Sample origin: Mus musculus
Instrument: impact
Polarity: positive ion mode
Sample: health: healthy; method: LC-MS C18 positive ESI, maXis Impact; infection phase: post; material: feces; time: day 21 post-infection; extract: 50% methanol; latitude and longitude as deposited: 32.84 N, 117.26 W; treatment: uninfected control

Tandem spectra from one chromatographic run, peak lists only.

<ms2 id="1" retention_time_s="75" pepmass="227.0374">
<mz>70.0714 117.0619 118.0685 120.0858 128.0517 129.0341 145.0537 146.0637 156.9782 162.0585 174.9890 183.0482 184.0110 184.9707 192.0528 202.0227 220.0315 222.0092</mz>
<I>32 11 14 9 33 10 10 100 10 12 42 16 10 35 42 25 39 10</I>
</ms2>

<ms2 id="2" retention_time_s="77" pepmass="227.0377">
<mz>70.0701 103.0582 118.0686 120.0851 128.0538 138.9678 145.0540 146.0623 156.9787 163.0628 172.0438 174.9890 184.0092 184.9722 192.0538 202.0215 220.0322 222.0110</mz>
<I>17 12 12 12 50 11 14 100 21 12 15 66 13 43 30 23 36 11</I>
</ms2>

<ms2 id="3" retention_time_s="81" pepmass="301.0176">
<mz>84.0860 107.0671 108.0722 146.0644 185.0850 186.0933 187.0957 204.0361 212.9213 219.0477 219.9727 221.0622 223.0554 230.9323 248.9440 261.9138 263.9097 266.9514</mz>
<I>6 6 22 7 31 100 10 14 6 7 6 47 9 10 9 5 8 5</I>
</ms2>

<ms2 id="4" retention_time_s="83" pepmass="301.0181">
<mz>84.0846 86.1008 107.0634 108.0709 130.0872 159.0824 169.0664 185.0864 186.0939 187.0967 204.0343 212.9225 219.0494 221.0624 223.0597 230.9321 248.9439 266.9529</mz>
<I>8 7 11 23 7 9 8 47 100 12 19 8 9 62 20 14 12 10</I>
</ms2>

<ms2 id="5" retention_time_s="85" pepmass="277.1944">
<mz>107.0522 132.1048 183.9195 198.9343 206.1212 213.9270 216.9449 230.9338 234.9545 235.9548 236.9540 252.9660 254.0283</mz>
<I>4 6 6 15 7 4 15 5 100 8 10 30 7</I>
</ms2>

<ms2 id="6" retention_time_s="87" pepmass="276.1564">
<mz>132.1062 198.9365 206.1193 216.9443 234.9553 235.9546 236.9557 252.9649 253.9650</mz>
<I>4 9 4 16 100 10 5 28 4</I>
</ms2>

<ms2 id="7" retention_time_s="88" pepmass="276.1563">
<mz>84.9658 86.1008 107.0559 120.0850 132.1052 143.1223 198.9333 213.9252 216.9439 234.9543 235.9541 236.9540 252.9669</mz>
<I>4 5 4 4 7 4 8 4 16 100 7 4 28</I>
</ms2>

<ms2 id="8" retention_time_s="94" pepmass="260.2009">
<mz>84.0815 86.0997 100.0804 128.1101 129.1192 142.9936 146.0641 194.9117 198.9347 212.9222 216.9435 230.9351 234.9547 235.9526 236.9516 248.9420 252.9651 254.9611</mz>
<I>8 5 9 10 5 5 5 7 8 11 12 11 100 11 8 10 18 6</I>
</ms2>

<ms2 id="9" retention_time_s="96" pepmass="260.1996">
<mz>120.0834 121.0682 128.1112 130.0893 171.0367 189.0489 198.9323 212.9186 216.9403 230.9353 234.9543 235.9571 236.9473 244.9332 248.9447 252.9645 253.9634 258.2201</mz>
<I>6 7 10 8 8 7 8 7 13 10 100 11 18 7 27 33 12 6</I>
</ms2>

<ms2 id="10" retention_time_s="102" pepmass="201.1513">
<mz>86.1018 91.0591 115.0589 117.0623 118.0691 130.0700 132.0837 142.0690 143.0764 144.0842 146.0645 156.9787 158.9745 159.0959 170.0645 174.9893 176.9842 194.9927</mz>
<I>11 14 19 22 100 19 29 25 53 38 54 11 18 17 15 35 41 15</I>
</ms2>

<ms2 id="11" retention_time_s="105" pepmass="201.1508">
<mz>91.0586 115.0581 117.0611 118.0688 130.0690 132.0848 142.0694 143.0767 144.0866 146.0641 156.9789 158.9739 159.0971 170.0628 174.9894 176.9845 184.9750 194.9944</mz>
<I>16 36 18 100 25 29 18 46 19 84 11 18 15 15 38 56 11 18</I>
</ms2>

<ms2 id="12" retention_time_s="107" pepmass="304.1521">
<mz>84.0854 86.1004 110.0764 130.0688 132.1054 143.1214 144.0836 146.0624 159.0938 188.0728 227.8868 237.8798 245.8968 261.9145 263.9076 264.9083 265.9051 281.9187</mz>
<I>10 21 9 9 11 7 10 15 8 13 9 13 20 9 100 15 7 19</I>
</ms2>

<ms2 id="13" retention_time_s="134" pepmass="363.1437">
<mz>86.0388 86.1009 111.0573 148.0419 150.0588 176.0735 231.0825 232.1100 233.0931 260.1048 261.1101 278.1166 279.1190 280.1148 304.0955 305.0963</mz>
<I>15 4 5 4 8 5 4 8 4 33 6 51 4 4 100 10</I>
</ms2>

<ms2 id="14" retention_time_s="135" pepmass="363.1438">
<mz>86.0390 111.0598 144.0849 150.0583 232.1089 260.1063 261.1084 278.1159 279.1169 304.0953 305.1010 337.2080 338.9130</mz>
<I>17 5 5 6 4 29 4 41 7 100 12 5 5</I>
</ms2>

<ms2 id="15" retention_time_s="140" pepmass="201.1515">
<mz>70.0697 86.1013 106.9964 123.0497 125.0054 130.1053 132.0868 140.9632 146.0634 156.9769 158.9737 168.9692 174.9897 175.1205 175.9791 176.9839 184.9726 194.9958</mz>
<I>7 15 9 10 9 8 7 17 7 11 23 15 38 11 8 100 20 31</I>
</ms2>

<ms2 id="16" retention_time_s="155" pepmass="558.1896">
<mz>70.0686 84.0489 126.0590 138.0584 144.0693 168.0693 204.0907 304.1089 445.1588 445.6638 448.1476 484.6659 498.1677 498.6682 507.6662 508.1674 549.1848 558.1906</mz>
<I>20 23 70 44 17 15 29 12 34 24 17 18 22 18 35 18 17 100</I>
</ms2>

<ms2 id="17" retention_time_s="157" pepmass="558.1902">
<mz>70.0696 126.0592 138.0584 144.0686 168.0703 186.0787 204.0903 423.1463 445.1592 445.6611 448.1446 484.6646 498.1722 498.6734 507.6682 508.1613 527.1871 558.1892</mz>
<I>9 52 38 9 9 9 16 12 34 15 14 13 15 10 27 14 12 100</I>
</ms2>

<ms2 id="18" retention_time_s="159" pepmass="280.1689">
<mz>84.0849 86.1015 109.0792 121.0782 136.0803 137.0634 138.0682 162.0576 163.1262 175.1265 177.1425 193.1367 208.0588 224.0519 234.0355 238.1569 252.0468 280.1699</mz>
<I>8 32 16 9 9 100 17 13 10 31 8 35 22 10 7 14 15 32</I>
</ms2>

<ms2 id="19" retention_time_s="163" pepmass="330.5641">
<mz>144.0485 162.0590 163.0623 190.0534 202.0211 210.0482 220.0318 228.0582 238.0424 246.0116 254.0373 256.0529 264.0214 282.0321 300.0430</mz>
<I>4 100 9 6 6 8 8 6 13 6 8 15 15 35 6</I>
</ms2>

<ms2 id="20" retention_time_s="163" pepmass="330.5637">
<mz>144.0481 162.0588 163.0623 190.0532 192.0366 202.0210 210.0471 220.0319 228.0570 236.0277 238.0418 246.0102 254.0375 256.0526 264.0213 282.0316 300.0423</mz>
<I>5 100 9 5 4 7 9 9 7 4 16 5 8 17 16 38 6</I>
</ms2>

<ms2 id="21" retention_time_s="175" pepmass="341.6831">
<mz>72.0866 86.1006 110.0755 111.0788 136.0787 137.0635 141.1051 162.0606 167.0743 186.1290 221.1060 249.1015 252.1113 253.1009 267.1138 306.1244 324.1340 339.2104</mz>
<I>8 20 100 8 9 9 9 9 27 8 11 10 14 8 9 13 15 9</I>
</ms2>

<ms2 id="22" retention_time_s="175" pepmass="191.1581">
<mz>91.0598 95.0636 107.0551 109.0810 128.9889 135.0933 144.0506 149.1117 150.1183 156.0803 161.1105 162.0593 163.1225 176.1341 189.1410 191.1582</mz>
<I>2 1 2 2 1 2 2 14 3 1 1 2 1 1 1 100</I>
</ms2>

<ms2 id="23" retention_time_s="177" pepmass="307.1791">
<mz>70.0702 84.0852 86.1015 110.0759 112.0910 116.0745 128.0742 130.0679 137.0640 137.1106 158.0966 170.0993 175.1232 203.0375 221.0486 221.1694 264.2108 307.1787</mz>
<I>100 14 14 19 89 14 40 14 54 12 14 38 23 18 14 19 24 22</I>
</ms2>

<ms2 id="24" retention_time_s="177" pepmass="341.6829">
<mz>86.1007 110.0752 111.0785 126.0592 137.0628 138.0696 141.1052 159.0797 166.0549 166.0899 186.1283 207.0906 221.1064 249.1012 252.1145 267.1115 306.1223 324.1335</mz>
<I>20 100 5 6 5 5 7 6 8 5 10 5 8 6 5 9 7 15</I>
</ms2>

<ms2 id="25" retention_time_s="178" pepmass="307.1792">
<mz>70.0700 82.0693 84.0841 86.1000 110.0746 112.0907 128.0740 137.0636 138.0665 156.0836 158.0969 170.1008 175.1236 215.1423 221.0456 264.2068 305.1564 307.1753</mz>
<I>100 16 12 17 26 88 65 45 10 15 16 24 19 12 12 18 11 17</I>
</ms2>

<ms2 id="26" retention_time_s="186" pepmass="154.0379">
<mz>91.0592 102.0481 104.0525 107.0563 118.0683 128.0533 129.0331 129.0605 130.0423 130.0684 131.0722 132.0487 133.0540 134.0270 144.0464 145.0566 146.0638 147.0680</mz>
<I>5 7 7 6 5 88 5 100 6 49 6 46 8 6 12 9 49 6</I>
</ms2>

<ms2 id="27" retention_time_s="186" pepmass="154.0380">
<mz>102.0498 104.0535 105.0496 107.0529 117.0618 118.0703 128.0540 129.0609 130.0489 130.0678 132.0482 144.0497 145.0568 146.0634 147.0679</mz>
<I>10 14 5 5 14 4 67 100 5 27 28 6 7 39 5</I>
</ms2>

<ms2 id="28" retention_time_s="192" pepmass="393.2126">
<mz>70.0701 72.0862 86.1010 110.0734 120.0855 130.0889 136.0798 147.1173 159.0978 165.0576 185.1678 216.0919 217.0979 240.0908 246.1036 300.1132 301.1151 393.2116</mz>
<I>7 8 23 7 10 6 13 6 7 7 18 39 5 24 5 30 7 100</I>
</ms2>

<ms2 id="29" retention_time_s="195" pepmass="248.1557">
<mz>84.0852 91.0580 107.0528 112.1161 113.0748 119.0530 120.0616 131.0535 155.1218 179.0890 182.0752 207.0845 210.0712 211.0772 223.0320 225.0947 226.0975 241.0410</mz>
<I>12 8 10 20 9 7 7 10 55 5 6 5 13 5 6 100 13 4</I>
</ms2>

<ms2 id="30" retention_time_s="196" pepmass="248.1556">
<mz>84.0853 91.0584 103.0579 104.0659 107.0531 112.1163 113.0752 119.0533 120.0608 131.0532 155.1217 179.0888 182.0759 197.0999 207.0845 210.0707 225.0942 226.0975</mz>
<I>14 9 8 5 12 22 11 6 10 11 59 6 7 5 7 17 100 15</I>
</ms2>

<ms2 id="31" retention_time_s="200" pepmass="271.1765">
<mz>84.0852 107.0534 108.0574 112.1164 113.0752 121.0689 129.1427 134.0753 135.0477 148.0556 150.0716 151.0769 155.1221 163.0790 165.0949 191.0739 197.1327 206.1212</mz>
<I>20 100 8 45 10 6 7 6 18 7 54 10 62 21 23 44 5 15</I>
</ms2>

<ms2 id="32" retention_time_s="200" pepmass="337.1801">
<mz>84.0846 110.0738 122.0652 123.0721 124.0804 132.0845 136.0794 138.0954 140.0736 147.0472 162.0593 163.0614 175.0434 175.1221 178.0911 196.1008 200.0967 207.0692</mz>
<I>11 10 11 8 8 43 9 76 8 15 70 12 54 9 59 40 19 100</I>
</ms2>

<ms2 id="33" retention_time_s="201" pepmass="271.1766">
<mz>84.0849 107.0532 108.0573 112.1161 113.0749 119.0534 121.0685 129.1426 133.0686 135.0482 148.0556 150.0720 151.0772 155.1219 163.0790 165.0950 191.0739 206.1216</mz>
<I>18 100 7 37 12 4 8 8 5 18 9 51 9 52 20 19 37 10</I>
</ms2>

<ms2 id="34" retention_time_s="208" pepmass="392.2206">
<mz>86.1004 88.0802 98.1005 99.1027 110.0760 120.0847 123.1223 136.0786 142.1280 155.1220 166.0907 171.1530 181.1377 183.1192 199.1480 200.1519 319.1761 320.1760</mz>
<I>22 7 85 5 6 25 6 11 7 21 10 40 7 5 100 12 59 11</I>
</ms2>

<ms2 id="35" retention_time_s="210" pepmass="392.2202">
<mz>70.0710 86.1005 88.0796 98.1008 110.0757 120.0849 132.0841 136.0805 147.1171 155.1217 164.0754 171.1530 177.0577 199.1481 200.1512 235.1154 319.1747 320.1789</mz>
<I>5 19 10 42 4 18 4 8 6 11 5 19 7 45 5 5 100 14</I>
</ms2>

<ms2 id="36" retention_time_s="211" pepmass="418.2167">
<mz>86.1005 110.0750 120.0846 130.0688 132.0851 132.1041 134.0634 136.0791 143.1214 157.1367 159.0958 160.0983 170.0636 177.1050 187.1487 195.0786 221.0959 416.1415</mz>
<I>26 19 14 50 40 13 13 12 14 15 100 14 56 12 14 14 16 16</I>
</ms2>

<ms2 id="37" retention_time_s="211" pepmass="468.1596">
<mz>72.0859 107.0533 137.0639 205.1367 206.1210 220.1354 235.1474 236.1315 250.1465 253.1578 276.2096 277.1942 294.2202 306.2194 307.2046 324.2314 455.2566 468.1596</mz>
<I>3 3 9 5 35 2 7 39 3 2 3 6 4 5 7 5 7 100</I>
</ms2>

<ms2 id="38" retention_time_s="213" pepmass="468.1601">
<mz>107.0533 137.0640 179.0744 205.1365 206.1211 220.1372 235.1470 236.1321 250.1470 276.2095 277.1932 294.2212 306.2212 307.2053 324.2324 352.0751 455.2556 468.1597</mz>
<I>6 9 3 3 47 3 4 26 7 3 5 3 4 5 6 3 18 100</I>
</ms2>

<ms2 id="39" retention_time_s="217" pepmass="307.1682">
<mz>124.0798 136.0797 137.0827 138.0951 152.0743 164.0743 165.0770 182.0851</mz>
<I>5 81 7 54 11 100 8 5</I>
</ms2>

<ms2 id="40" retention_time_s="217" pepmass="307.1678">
<mz>124.0802 136.0798 137.0836 138.0955 152.0746 164.0743 165.0770 182.0844</mz>
<I>7 66 6 51 10 100 10 4</I>
</ms2>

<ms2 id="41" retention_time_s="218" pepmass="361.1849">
<mz>289.1657 290.1680 361.1858</mz>
<I>100 14 71</I>
</ms2>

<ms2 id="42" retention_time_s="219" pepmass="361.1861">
<mz>120.0849 289.1648 290.1678 361.1859</mz>
<I>5 100 12 63</I>
</ms2>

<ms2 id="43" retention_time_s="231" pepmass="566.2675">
<mz>86.1015 110.0743 116.0745 120.0855 130.0695 131.0718 132.1058 136.0784 159.0958 160.1003 162.0805 212.1087 215.1429 233.1546 234.1411 235.1227 263.1436 331.1521</mz>
<I>22 38 26 16 79 15 31 19 100 29 16 18 19 41 27 42 17 45</I>
</ms2>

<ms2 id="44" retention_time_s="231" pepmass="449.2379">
<mz>86.1010 120.0860 156.0813 157.1372 159.0969 170.0640 180.1058 377.2169 378.2206 449.2379</mz>
<I>9 6 5 4 11 6 6 100 25 91</I>
</ms2>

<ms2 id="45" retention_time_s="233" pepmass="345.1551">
<mz>72.0839 110.0759 116.0730 120.0843 147.1199 215.1238 243.0882 263.0873 273.1346 274.1356 287.1475 291.0797 299.1075 309.0889 327.0999 329.1932 343.1580 345.1543</mz>
<I>5 6 8 7 8 5 6 7 100 10 12 6 9 10 6 5 5 90</I>
</ms2>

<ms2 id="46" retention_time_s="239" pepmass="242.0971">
<mz>122.0407 137.0638 138.0671 150.0714 160.9946 179.0056 183.0774 187.0782 193.0215 197.0156 198.0205 205.0898 211.0306 211.0786 215.0257 228.0350 229.0882 238.0161</mz>
<I>23 100 9 7 21 31 5 5 7 44 6 7 5 12 33 5 9 5</I>
</ms2>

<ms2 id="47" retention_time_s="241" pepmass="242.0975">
<mz>94.0456 107.0518 119.0896 122.0398 137.0636 138.0657 150.0698 160.9953 174.0466 179.0042 180.0096 197.0160 198.0211 211.0775 215.0269 216.0826 229.0907 242.1009</mz>
<I>7 8 6 15 100 9 7 11 9 30 6 37 6 5 23 7 13 5</I>
</ms2>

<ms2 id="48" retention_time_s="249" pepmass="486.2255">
<mz>86.1006 116.0746 120.0845 124.0788 138.0951 156.0812 168.0691 182.0844 229.1581 233.1680 261.1627 289.1210 304.1221 345.1473 346.1498 349.1427 350.1471 484.3033</mz>
<I>35 23 55 12 45 17 56 44 28 100 38 17 14 91 24 79 17 43</I>
</ms2>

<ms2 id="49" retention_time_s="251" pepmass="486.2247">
<mz>86.1012 110.0749 120.0851 138.0948 168.0697 182.0848 229.1580 233.1690 261.1636 263.1419 289.1218 304.1229 345.1475 346.1504 349.1435 350.1458 438.2972 484.3038</mz>
<I>30 18 46 46 57 37 24 74 36 13 16 14 100 27 65 25 14 57</I>
</ms2>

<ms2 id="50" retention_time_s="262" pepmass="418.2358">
<mz>109.1056 116.0749 119.0886 120.0850 180.1039 181.1366 221.1103 225.1640 240.1626 257.1852 263.1422 294.1397 295.1476 296.1478 301.2188 319.2274 333.0735 355.2070</mz>
<I>7 12 8 46 8 8 8 13 9 9 9 47 100 9 8 26 9 7</I>
</ms2>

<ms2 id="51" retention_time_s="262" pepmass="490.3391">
<mz>85.0338 107.0857 109.1054 116.0753 120.0845 121.1064 144.1046 184.0784 229.1618 233.1668 261.1650 275.2037 293.2131 345.1476 346.1530 367.1863 430.3017 490.3398</mz>
<I>12 6 9 9 30 8 9 6 6 17 12 17 15 46 9 11 7 100</I>
</ms2>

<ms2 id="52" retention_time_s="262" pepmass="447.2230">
<mz>120.0839 137.0638 177.0579 179.0737 250.1479 251.1509 267.1737 268.1767 317.1962 375.2022 376.2053 389.2173 447.2218</mz>
<I>5 26 5 5 26 5 28 4 8 100 19 5 81</I>
</ms2>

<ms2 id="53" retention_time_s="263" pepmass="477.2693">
<mz>351.1882 369.1983 405.2482 406.2516 407.2552 451.1702 477.2699</mz>
<I>6 5 77 17 4 3 100</I>
</ms2>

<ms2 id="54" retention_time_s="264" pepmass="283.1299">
<mz>85.0314 97.0690 105.0747 110.0746 145.0332 147.1187 156.0791 164.0201 177.0157 177.0578 178.0159 193.9774 235.0029 236.0072 237.0018 254.0133 271.0437 281.0085</mz>
<I>4 5 4 6 7 5 5 5 34 10 4 12 100 16 10 4 4 9</I>
</ms2>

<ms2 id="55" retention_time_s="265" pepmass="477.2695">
<mz>126.0258 247.0867 351.1879 369.1986 405.2487 406.2527 477.2695</mz>
<I>3 4 6 4 78 20 100</I>
</ms2>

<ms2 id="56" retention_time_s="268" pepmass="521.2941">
<mz>148.0062 449.2739 450.2783 519.2956 521.2953</mz>
<I>2 53 12 4 100</I>
</ms2>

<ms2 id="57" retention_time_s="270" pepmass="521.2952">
<mz>107.0895 121.1026 126.0244 145.1052 148.0093 156.0821 159.1184 229.1607 293.2176 351.1866 369.1912 378.1549 449.2028 449.2748 450.2758 518.3209 519.2957 521.2954</mz>
<I>2 3 2 2 3 2 2 2 2 2 2 2 2 42 16 2 6 100</I>
</ms2>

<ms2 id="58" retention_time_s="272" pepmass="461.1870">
<mz>120.0863 137.0637 147.1203 149.0997 159.1209 304.1921 314.1071 323.1139 364.1422 372.1567 373.1546 384.1496 393.1593 393.6614 458.3234 459.2389 459.2726 461.1846</mz>
<I>6 17 7 6 6 6 7 8 13 11 17 8 9 7 7 6 9 100</I>
</ms2>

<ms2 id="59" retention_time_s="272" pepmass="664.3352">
<mz>258.1750 259.1696 263.1400 343.1695 371.1873 371.2545 372.1917 372.2548 373.2001 416.1841 417.1906 425.2542 540.2596 542.2567 620.3429 661.2794 662.2811 664.3352</mz>
<I>7 21 11 11 6 10 21 10 10 50 36 7 9 10 10 10 7 100</I>
</ms2>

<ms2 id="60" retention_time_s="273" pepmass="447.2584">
<mz>110.0760 137.0637 156.0811 375.2379 376.2416 404.2949 445.2613 447.2593</mz>
<I>7 8 4 100 17 4 4 95</I>
</ms2>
